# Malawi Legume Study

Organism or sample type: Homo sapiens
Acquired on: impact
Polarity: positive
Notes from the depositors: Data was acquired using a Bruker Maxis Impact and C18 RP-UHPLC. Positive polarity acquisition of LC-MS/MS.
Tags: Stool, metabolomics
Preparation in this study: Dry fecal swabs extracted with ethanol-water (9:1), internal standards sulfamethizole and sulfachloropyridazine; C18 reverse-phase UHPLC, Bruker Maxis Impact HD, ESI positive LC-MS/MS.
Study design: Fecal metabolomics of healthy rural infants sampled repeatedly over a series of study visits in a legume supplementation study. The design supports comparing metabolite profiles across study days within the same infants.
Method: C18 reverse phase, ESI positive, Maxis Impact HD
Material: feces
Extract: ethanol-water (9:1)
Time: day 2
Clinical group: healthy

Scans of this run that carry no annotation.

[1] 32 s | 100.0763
pico 79.9891 intens. 8, pico 87.0032 intens. 8, pico 90.9484 intens. 6, pico 93.0573 intens. 6, pico 96.8926 intens. 5, pico 97.0120 intens. 10, pico 100.0763 intens. 100

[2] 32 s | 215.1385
pico 116.0707 intens. 100, pico 119.0004 intens. 4, pico 136.9565 intens. 7, pico 137.0175 intens. 6, pico 156.0217 intens. 7, pico 156.0627 intens. 7, pico 176.9388 intens. 5, pico 177.9591 intens. 7, pico 195.9946 intens. 5, pico 208.0463 intens. 6, pico 210.9214 intens. 4, pico 211.0122 intens. 8, pico 215.1378 intens. 71

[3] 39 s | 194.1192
pico 88.0390 intens. 7, pico 89.0613 intens. 6, pico 109.9576 intens. 7, pico 113.0116 intens. 7, pico 118.9238 intens. 9, pico 135.0416 intens. 21, pico 149.0637 intens. 7, pico 154.9648 intens. 7, pico 157.0845 intens. 6, pico 164.9756 intens. 7, pico 170.9730 intens. 15, pico 189.9732 intens. 8, pico 194.1170 intens. 100

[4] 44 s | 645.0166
pico 145.0685 intens. 26, pico 219.0202 intens. 35, pico 268.9407 intens. 23, pico 296.0791 intens. 26, pico 320.1068 intens. 26, pico 322.0271 intens. 16, pico 331.1890 intens. 26, pico 337.1039 intens. 26, pico 337.9941 intens. 26, pico 369.8416 intens. 26, pico 385.2735 intens. 31, pico 437.7990 intens. 22, pico 444.7070 intens. 20, pico 446.2648 intens. 16, pico 449.3774 intens. 16, pico 452.5540 intens. 24, pico 466.8192 intens. 22, pico 470.9262 intens. 27, pico 473.0069 intens. 32, pico 478.2417 intens. 35, pico 495.2560 intens. 16, pico 498.9304 intens. 18, pico 502.4558 intens. 22, pico 508.9968 intens. 17, pico 516.5826 intens. 19, pico 517.2038 intens. 18, pico 560.7639 intens. 18, pico 561.6318 intens. 45, pico 583.1960 intens. 25, pico 595.8543 intens. 24, pico 607.1490 intens. 21, pico 607.5568 intens. 20, pico 629.3000 intens. 25, pico 645.0229 intens. 100

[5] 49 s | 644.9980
pico 116.0605 intens. 40, pico 188.1153 intens. 33, pico 234.8945 intens. 40, pico 290.9604 intens. 31, pico 313.1460 intens. 29, pico 328.1006 intens. 33, pico 367.0849 intens. 33, pico 378.8951 intens. 31, pico 383.1605 intens. 45, pico 392.9367 intens. 49, pico 401.0705 intens. 35, pico 406.9880 intens. 45, pico 417.9284 intens. 36, pico 422.0949 intens. 40, pico 457.7586 intens. 31, pico 496.9945 intens. 44, pico 497.9630 intens. 42, pico 502.3288 intens. 38, pico 505.5665 intens. 49, pico 515.9604 intens. 35, pico 552.9458 intens. 45, pico 578.5739 intens. 100, pico 595.8810 intens. 47, pico 595.9268 intens. 35, pico 606.1049 intens. 47, pico 608.1455 intens. 44, pico 610.9376 intens. 31, pico 614.5411 intens. 36, pico 622.3507 intens. 58

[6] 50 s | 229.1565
pico 83.0655 intens. 8, pico 84.9621 intens. 7, pico 86.0963 intens. 43, pico 105.0345 intens. 8, pico 114.9702 intens. 13, pico 116.0516 intens. 10, pico 116.0724 intens. 100, pico 129.1032 intens. 11, pico 158.9822 intens. 10, pico 163.9418 intens. 6, pico 166.1055 intens. 7, pico 172.9603 intens. 6, pico 173.0073 intens. 6, pico 176.9677 intens. 6, pico 177.0140 intens. 6, pico 182.9931 intens. 5, pico 183.1390 intens. 6, pico 186.9540 intens. 21, pico 186.9805 intens. 7, pico 198.0024 intens. 8, pico 201.0078 intens. 19, pico 203.7742 intens. 5, pico 204.9695 intens. 5, pico 205.0103 intens. 6, pico 215.0255 intens. 9, pico 218.8697 intens. 7, pico 219.1706 intens. 7, pico 223.9454 intens. 8, pico 224.9359 intens. 6, pico 225.0322 intens. 6, pico 229.1544 intens. 63

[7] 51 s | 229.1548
pico 86.0981 intens. 43, pico 87.0933 intens. 6, pico 100.1109 intens. 8, pico 116.0019 intens. 5, pico 116.0706 intens. 100, pico 117.0693 intens. 7, pico 118.9436 intens. 6, pico 130.0838 intens. 5, pico 159.9548 intens. 7, pico 163.9353 intens. 6, pico 175.0199 intens. 9, pico 175.1259 intens. 9, pico 177.0414 intens. 6, pico 181.9491 intens. 6, pico 182.9915 intens. 9, pico 183.0408 intens. 6, pico 184.1358 intens. 6, pico 186.9534 intens. 4, pico 187.0381 intens. 6, pico 193.1216 intens. 12, pico 198.9905 intens. 8, pico 203.9633 intens. 4, pico 204.9651 intens. 6, pico 205.0196 intens. 5, pico 207.0645 intens. 10, pico 211.0461 intens. 7, pico 212.0648 intens. 5, pico 215.0622 intens. 11, pico 218.9552 intens. 5, pico 219.0151 intens. 6, pico 229.1569 intens. 97

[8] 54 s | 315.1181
pico 105.0303 intens. 16, pico 130.0630 intens. 5, pico 137.0980 intens. 5, pico 146.0631 intens. 8, pico 149.0607 intens. 100, pico 150.0636 intens. 12, pico 158.9953 intens. 4, pico 165.1301 intens. 6, pico 177.0085 intens. 5, pico 192.0276 intens. 8, pico 194.0476 intens. 4, pico 195.1060 intens. 5, pico 201.0070 intens. 4, pico 237.9426 intens. 6, pico 242.9206 intens. 7, pico 245.8989 intens. 7, pico 255.0370 intens. 6, pico 258.1379 intens. 6, pico 271.0467 intens. 7, pico 281.0124 intens. 6, pico 292.9449 intens. 7, pico 296.1153 intens. 6, pico 298.0622 intens. 4, pico 301.9938 intens. 6, pico 303.1837 intens. 4

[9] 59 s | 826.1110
pico 126.0548 intens. 12, pico 188.0679 intens. 8, pico 205.0956 intens. 28, pico 206.1026 intens. 12, pico 229.9586 intens. 5, pico 233.0778 intens. 5, pico 243.9376 intens. 4, pico 257.9406 intens. 5, pico 265.9363 intens. 5, pico 280.1006 intens. 6, pico 289.9475 intens. 10, pico 331.9462 intens. 5, pico 351.9112 intens. 5, pico 415.9796 intens. 5, pico 417.8523 intens. 5, pico 440.0563 intens. 5, pico 456.0078 intens. 6, pico 496.8352 intens. 6, pico 500.0794 intens. 5, pico 503.0936 intens. 5, pico 539.8979 intens. 5, pico 557.0374 intens. 5, pico 571.4549 intens. 7, pico 573.4067 intens. 6, pico 590.0482 intens. 5, pico 621.9722 intens. 13, pico 622.0291 intens. 100, pico 623.0389 intens. 16, pico 630.1458 intens. 5, pico 644.0067 intens. 11, pico 645.0133 intens. 7, pico 658.2195 intens. 7, pico 682.1685 intens. 5, pico 748.3063 intens. 5, pico 783.5697 intens. 6, pico 821.9802 intens. 5

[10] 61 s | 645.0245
pico 123.0442 intens. 81, pico 261.0493 intens. 43, pico 283.0500 intens. 52, pico 292.3568 intens. 55, pico 295.0156 intens. 50, pico 296.9899 intens. 74, pico 337.1233 intens. 62, pico 338.9680 intens. 50, pico 362.9750 intens. 100, pico 366.7219 intens. 50, pico 367.1935 intens. 52, pico 392.0410 intens. 71, pico 397.9576 intens. 52, pico 423.2148 intens. 45, pico 426.9331 intens. 40, pico 460.9943 intens. 62, pico 464.0369 intens. 71, pico 485.3222 intens. 76, pico 494.9224 intens. 55, pico 507.3528 intens. 45, pico 514.0032 intens. 52, pico 536.9652 intens. 43, pico 538.5289 intens. 45, pico 540.0048 intens. 40, pico 556.8778 intens. 55, pico 587.9737 intens. 52, pico 618.9850 intens. 90, pico 624.2075 intens. 43, pico 628.3156 intens. 50

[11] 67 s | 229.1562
pico 86.0972 intens. 38, pico 87.1023 intens. 4, pico 91.9554 intens. 3, pico 92.9565 intens. 4, pico 111.9674 intens. 5, pico 114.0933 intens. 3, pico 114.9556 intens. 4, pico 114.9744 intens. 3, pico 116.0718 intens. 100, pico 117.0775 intens. 3, pico 141.9584 intens. 3, pico 146.9945 intens. 3, pico 148.9259 intens. 3, pico 154.9706 intens. 4, pico 177.1027 intens. 4, pico 181.9536 intens. 8, pico 184.1203 intens. 3, pico 186.9574 intens. 4, pico 190.0586 intens. 5, pico 191.9388 intens. 5, pico 195.0940 intens. 6, pico 204.9675 intens. 3, pico 205.0063 intens. 4, pico 205.1343 intens. 4, pico 216.0764 intens. 3, pico 217.0033 intens. 3, pico 229.1541 intens. 67

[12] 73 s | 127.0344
pico 82.0667 intens. 12, pico 84.0444 intens. 9, pico 84.9602 intens. 100, pico 98.9534 intens. 19, pico 102.9697 intens. 41, pico 110.0583 intens. 8

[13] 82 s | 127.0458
pico 81.0707 intens. 19, pico 84.9587 intens. 100, pico 85.9474 intens. 25, pico 102.9684 intens. 22, pico 116.9681 intens. 17

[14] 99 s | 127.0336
pico 84.9601 intens. 100, pico 102.9683 intens. 20, pico 110.0611 intens. 10, pico 112.0434 intens. 7, pico 120.9817 intens. 6

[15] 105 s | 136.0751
pico 88.0251 intens. 11, pico 105.0361 intens. 20, pico 105.0694 intens. 6, pico 136.0744 intens. 100

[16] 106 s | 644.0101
pico 127.0413 intens. 6, pico 243.0176 intens. 8, pico 247.9338 intens. 6, pico 331.1858 intens. 7, pico 335.8880 intens. 7, pico 344.8108 intens. 11, pico 355.8458 intens. 7, pico 384.8060 intens. 7, pico 388.4223 intens. 8, pico 390.1408 intens. 6, pico 394.8572 intens. 7, pico 398.0845 intens. 8, pico 402.1016 intens. 14, pico 403.1549 intens. 6, pico 411.0371 intens. 6, pico 446.8611 intens. 10, pico 453.8796 intens. 6, pico 454.8407 intens. 11, pico 462.7390 intens. 6, pico 466.9843 intens. 6, pico 484.4694 intens. 7, pico 496.1998 intens. 7, pico 500.0100 intens. 7, pico 506.0967 intens. 8, pico 512.9810 intens. 8, pico 525.9083 intens. 6, pico 532.1614 intens. 6, pico 536.5620 intens. 7, pico 536.9028 intens. 6, pico 543.1494 intens. 6, pico 544.3802 intens. 11, pico 546.5683 intens. 7, pico 560.7997 intens. 7, pico 595.6352 intens. 7, pico 612.5730 intens. 9, pico 644.0082 intens. 100

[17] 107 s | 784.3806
pico 100.0299 intens. 22, pico 127.0860 intens. 18, pico 168.0453 intens. 45, pico 171.1138 intens. 34, pico 199.1061 intens. 91, pico 203.1001 intens. 24, pico 291.9345 intens. 21, pico 296.1591 intens. 39, pico 365.7678 intens. 18, pico 383.2019 intens. 22, pico 387.1867 intens. 37, pico 388.0266 intens. 19, pico 388.2058 intens. 26, pico 397.2064 intens. 48, pico 429.5239 intens. 21, pico 480.2187 intens. 18, pico 491.5705 intens. 26, pico 496.1809 intens. 29, pico 505.5210 intens. 19, pico 514.0290 intens. 19, pico 530.8751 intens. 20, pico 535.9907 intens. 30, pico 537.1039 intens. 18, pico 540.8040 intens. 25, pico 552.4017 intens. 20, pico 585.4750 intens. 19, pico 586.2930 intens. 31, pico 588.2383 intens. 19, pico 622.0388 intens. 46, pico 648.4858 intens. 19, pico 659.8007 intens. 19, pico 682.3382 intens. 85, pico 686.3502 intens. 21, pico 733.2313 intens. 19, pico 782.4350 intens. 24, pico 784.3893 intens. 100

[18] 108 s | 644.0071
pico 249.1174 intens. 8, pico 289.0250 intens. 9, pico 289.1549 intens. 6, pico 321.8387 intens. 8, pico 351.9882 intens. 8, pico 354.8367 intens. 9, pico 379.9764 intens. 7, pico 394.0655 intens. 7, pico 398.2244 intens. 10, pico 402.8546 intens. 6, pico 421.2993 intens. 7, pico 438.4850 intens. 6, pico 443.0172 intens. 11, pico 446.9655 intens. 6, pico 451.1505 intens. 6, pico 457.3541 intens. 8, pico 467.2626 intens. 7, pico 475.3787 intens. 6, pico 484.3449 intens. 8, pico 485.0293 intens. 6, pico 486.0857 intens. 7, pico 517.5979 intens. 6, pico 517.9902 intens. 6, pico 518.3291 intens. 6, pico 518.4276 intens. 7, pico 522.0656 intens. 7, pico 532.4872 intens. 6, pico 555.5486 intens. 7, pico 557.5753 intens. 5, pico 562.8862 intens. 6, pico 563.2302 intens. 7, pico 582.1210 intens. 9, pico 584.8654 intens. 6, pico 593.4343 intens. 5, pico 641.3128 intens. 6, pico 644.0103 intens. 100

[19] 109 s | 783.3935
pico 167.0269 intens. 10, pico 168.0347 intens. 18, pico 171.1115 intens. 20, pico 177.0543 intens. 10, pico 185.0355 intens. 12, pico 186.0918 intens. 10, pico 199.1143 intens. 20, pico 203.0998 intens. 24, pico 206.1404 intens. 14, pico 242.0513 intens. 9, pico 278.1511 intens. 8, pico 318.9892 intens. 10, pico 328.0397 intens. 8, pico 387.1834 intens. 24, pico 398.1118 intens. 9, pico 399.9318 intens. 8, pico 443.0051 intens. 8, pico 445.7664 intens. 9, pico 457.0110 intens. 9, pico 477.0086 intens. 10, pico 479.8353 intens. 8, pico 548.8864 intens. 8, pico 559.9651 intens. 8, pico 573.9056 intens. 8, pico 574.6930 intens. 8, pico 583.5321 intens. 8, pico 616.6003 intens. 11, pico 620.4620 intens. 8, pico 648.3412 intens. 10, pico 678.3474 intens. 8, pico 682.3434 intens. 18, pico 682.8373 intens. 10, pico 683.4203 intens. 11, pico 697.2764 intens. 8, pico 739.3660 intens. 8, pico 783.3934 intens. 100

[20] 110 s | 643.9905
pico 83.0231 intens. 89, pico 165.9711 intens. 72, pico 200.0366 intens. 56, pico 249.0583 intens. 61, pico 280.9149 intens. 64, pico 290.1370 intens. 89, pico 293.0829 intens. 86, pico 310.9384 intens. 56, pico 343.0996 intens. 56, pico 349.0134 intens. 64, pico 355.8342 intens. 56, pico 364.9856 intens. 53, pico 401.4493 intens. 53, pico 402.9599 intens. 81, pico 419.9803 intens. 67, pico 432.3637 intens. 89, pico 437.0541 intens. 75, pico 476.8631 intens. 67, pico 486.1856 intens. 53, pico 507.8628 intens. 75, pico 507.8996 intens. 56, pico 508.2598 intens. 53, pico 508.9348 intens. 69, pico 523.0553 intens. 75, pico 541.0109 intens. 100, pico 558.4034 intens. 97, pico 563.9229 intens. 78, pico 564.0420 intens. 72, pico 589.3078 intens. 64, pico 597.5980 intens. 72, pico 602.2893 intens. 56, pico 603.2670 intens. 56, pico 604.9634 intens. 67, pico 610.6226 intens. 81, pico 622.1371 intens. 67, pico 623.9871 intens. 69

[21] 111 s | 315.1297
pico 77.0408 intens. 10, pico 97.1014 intens. 4, pico 105.0269 intens. 8, pico 107.0902 intens. 6, pico 116.0693 intens. 6, pico 123.0824 intens. 4, pico 124.9924 intens. 6, pico 149.0603 intens. 100, pico 150.0607 intens. 14, pico 151.0657 intens. 6, pico 158.9982 intens. 5, pico 174.8995 intens. 5, pico 184.0397 intens. 6, pico 193.0240 intens. 4, pico 195.0330 intens. 4, pico 206.9517 intens. 8, pico 263.0829 intens. 4, pico 273.1393 intens. 9, pico 273.8888 intens. 6, pico 277.0670 intens. 8, pico 287.9385 intens. 4, pico 296.6738 intens. 4, pico 299.1691 intens. 6, pico 307.9775 intens. 4, pico 313.2761 intens. 5

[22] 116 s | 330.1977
pico 77.8874 intens. 9, pico 86.0984 intens. 24, pico 106.0346 intens. 11, pico 111.0767 intens. 11, pico 120.0843 intens. 9, pico 126.0544 intens. 25, pico 140.0671 intens. 11, pico 145.1288 intens. 14, pico 149.0604 intens. 57, pico 151.0061 intens. 7, pico 156.0783 intens. 100, pico 175.0302 intens. 7, pico 183.1515 intens. 44, pico 184.1579 intens. 7, pico 188.0202 intens. 8, pico 195.1084 intens. 11, pico 211.1441 intens. 67, pico 215.1407 intens. 14, pico 216.1487 intens. 7, pico 219.0039 intens. 7, pico 225.1270 intens. 10, pico 234.0595 intens. 8, pico 255.1410 intens. 9, pico 268.1306 intens. 8, pico 274.1588 intens. 52, pico 285.7245 intens. 9, pico 286.9663 intens. 7, pico 290.7134 intens. 9, pico 293.1974 intens. 10, pico 300.8832 intens. 8, pico 306.9031 intens. 8, pico 308.0260 intens. 10, pico 314.0796 intens. 10, pico 314.2007 intens. 7, pico 328.2296 intens. 9, pico 330.1998 intens. 50

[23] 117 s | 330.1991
pico 86.0976 intens. 49, pico 98.0586 intens. 8, pico 110.0718 intens. 19, pico 120.0849 intens. 8, pico 125.0943 intens. 6, pico 126.0560 intens. 19, pico 136.0745 intens. 5, pico 149.0564 intens. 12, pico 155.1541 intens. 8, pico 156.0759 intens. 100, pico 162.0194 intens. 5, pico 169.1068 intens. 6, pico 169.1277 intens. 6, pico 174.0499 intens. 5, pico 177.0501 intens. 9, pico 183.1497 intens. 58, pico 195.1125 intens. 7, pico 196.1186 intens. 7, pico 197.1183 intens. 8, pico 211.1462 intens. 34, pico 212.1455 intens. 7, pico 215.1361 intens. 5, pico 225.1299 intens. 15, pico 225.1486 intens. 14, pico 255.1455 intens. 21, pico 266.9168 intens. 5, pico 269.9466 intens. 8, pico 273.3434 intens. 8, pico 274.1581 intens. 42, pico 295.1785 intens. 9, pico 296.9069 intens. 7, pico 310.1102 intens. 6, pico 312.1856 intens. 10, pico 318.2596 intens. 6, pico 318.9717 intens. 5, pico 330.2021 intens. 50

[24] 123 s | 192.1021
pico 88.0412 intens. 9, pico 117.0670 intens. 8, pico 133.0640 intens. 8, pico 134.0609 intens. 12, pico 137.0652 intens. 16, pico 139.9825 intens. 10, pico 149.0848 intens. 23, pico 151.0935 intens. 9, pico 157.9834 intens. 11, pico 159.0895 intens. 10, pico 170.9686 intens. 17, pico 174.0969 intens. 8, pico 192.0993 intens. 100

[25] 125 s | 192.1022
pico 129.9458 intens. 7, pico 146.0299 intens. 7, pico 150.0921 intens. 5, pico 153.0335 intens. 8, pico 167.0217 intens. 5, pico 167.9630 intens. 6, pico 169.8973 intens. 4, pico 170.9921 intens. 4, pico 181.1041 intens. 5, pico 192.1005 intens. 100

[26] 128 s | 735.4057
pico 141.1005 intens. 13, pico 144.0666 intens. 5, pico 169.0980 intens. 14, pico 177.0878 intens. 15, pico 195.1229 intens. 4, pico 197.1360 intens. 9, pico 243.9416 intens. 4, pico 266.1839 intens. 5, pico 274.1363 intens. 15, pico 283.9406 intens. 9, pico 294.1758 intens. 8, pico 311.7887 intens. 7, pico 337.2166 intens. 11, pico 342.9298 intens. 5, pico 365.2176 intens. 18, pico 371.0762 intens. 6, pico 371.1930 intens. 61, pico 372.2060 intens. 9, pico 373.1906 intens. 6, pico 422.2573 intens. 4, pico 431.9953 intens. 6, pico 435.2304 intens. 4, pico 441.1295 intens. 5, pico 446.1098 intens. 5, pico 446.1767 intens. 4, pico 452.0022 intens. 5, pico 459.0469 intens. 5, pico 465.3886 intens. 5, pico 477.1328 intens. 5, pico 597.6088 intens. 4, pico 600.8865 intens. 4, pico 623.7015 intens. 5, pico 626.6666 intens. 5, pico 664.3738 intens. 5, pico 666.9222 intens. 5, pico 735.4039 intens. 100

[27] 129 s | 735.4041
pico 141.1022 intens. 12, pico 169.0963 intens. 20, pico 169.1302 intens. 2, pico 190.0956 intens. 3, pico 195.1114 intens. 2, pico 221.1031 intens. 3, pico 266.1490 intens. 15, pico 274.0186 intens. 2, pico 274.1413 intens. 11, pico 294.1824 intens. 10, pico 297.1669 intens. 3, pico 338.2294 intens. 3, pico 339.2442 intens. 2, pico 365.1761 intens. 2, pico 365.2205 intens. 7, pico 366.2167 intens. 3, pico 371.1918 intens. 56, pico 372.1917 intens. 10, pico 373.1845 intens. 3, pico 387.1998 intens. 2, pico 434.2797 intens. 4, pico 469.1853 intens. 2, pico 509.9092 intens. 2, pico 516.0307 intens. 2, pico 531.0170 intens. 2, pico 567.3133 intens. 2, pico 570.7968 intens. 2, pico 576.8823 intens. 2, pico 594.5469 intens. 2, pico 608.4808 intens. 2, pico 636.3358 intens. 2, pico 657.4812 intens. 2, pico 664.3348 intens. 3, pico 669.3199 intens. 2, pico 727.8427 intens. 2, pico 735.4042 intens. 100

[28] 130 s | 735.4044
pico 126.0526 intens. 2, pico 167.1150 intens. 4, pico 169.0973 intens. 11, pico 170.1021 intens. 5, pico 171.1138 intens. 3, pico 177.0872 intens. 7, pico 179.1138 intens. 3, pico 181.0972 intens. 2, pico 195.1121 intens. 13, pico 199.1078 intens. 5, pico 204.0900 intens. 3, pico 266.1505 intens. 13, pico 267.1141 intens. 2, pico 274.1406 intens. 14, pico 294.1778 intens. 7, pico 337.2223 intens. 7, pico 365.2263 intens. 3, pico 368.6950 intens. 2, pico 371.1451 intens. 4, pico 371.1917 intens. 81, pico 372.2039 intens. 7, pico 373.1928 intens. 3, pico 391.2234 intens. 2, pico 412.0118 intens. 2, pico 419.4756 intens. 2, pico 434.3070 intens. 2, pico 462.2737 intens. 5, pico 480.5533 intens. 2, pico 545.1357 intens. 3, pico 567.3118 intens. 2, pico 664.3680 intens. 12, pico 665.3751 intens. 3, pico 666.3740 intens. 2, pico 676.8056 intens. 2, pico 695.0606 intens. 2, pico 735.3996 intens. 100

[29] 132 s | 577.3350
pico 139.0537 intens. 10, pico 140.0637 intens. 7, pico 141.1001 intens. 27, pico 169.0966 intens. 41, pico 197.1275 intens. 12, pico 207.0524 intens. 9, pico 213.1245 intens. 100, pico 266.1497 intens. 11, pico 267.1703 intens. 9, pico 268.9819 intens. 10, pico 290.9613 intens. 10, pico 294.1864 intens. 12, pico 298.9348 intens. 7, pico 323.9691 intens. 11, pico 337.0990 intens. 9, pico 337.1249 intens. 11, pico 337.2296 intens. 7, pico 363.0099 intens. 7, pico 363.0964 intens. 7, pico 365.2174 intens. 31, pico 366.2194 intens. 8, pico 367.2204 intens. 7, pico 377.4406 intens. 7, pico 393.9973 intens. 8, pico 412.6570 intens. 8, pico 436.0959 intens. 7, pico 455.1525 intens. 8, pico 474.9193 intens. 8, pico 480.0110 intens. 10, pico 489.4242 intens. 7, pico 506.2204 intens. 7, pico 507.2868 intens. 10, pico 532.1746 intens. 9, pico 557.2134 intens. 10, pico 560.8558 intens. 10, pico 577.3294 intens. 72

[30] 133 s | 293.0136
pico 129.1058 intens. 6, pico 142.0030 intens. 4, pico 163.0385 intens. 5, pico 173.0175 intens. 4, pico 175.1495 intens. 6, pico 178.0203 intens. 4, pico 190.0861 intens. 7, pico 211.0354 intens. 5, pico 215.0243 intens. 4, pico 217.9683 intens. 6, pico 224.9514 intens. 6, pico 228.9984 intens. 4, pico 232.8638 intens. 4, pico 237.1048 intens. 7, pico 237.1261 intens. 7, pico 245.0006 intens. 4, pico 247.1327 intens. 5, pico 269.9825 intens. 4, pico 272.2752 intens. 6, pico 273.2245 intens. 4, pico 281.1927 intens. 5, pico 285.1840 intens. 4, pico 290.9043 intens. 5, pico 293.0123 intens. 100
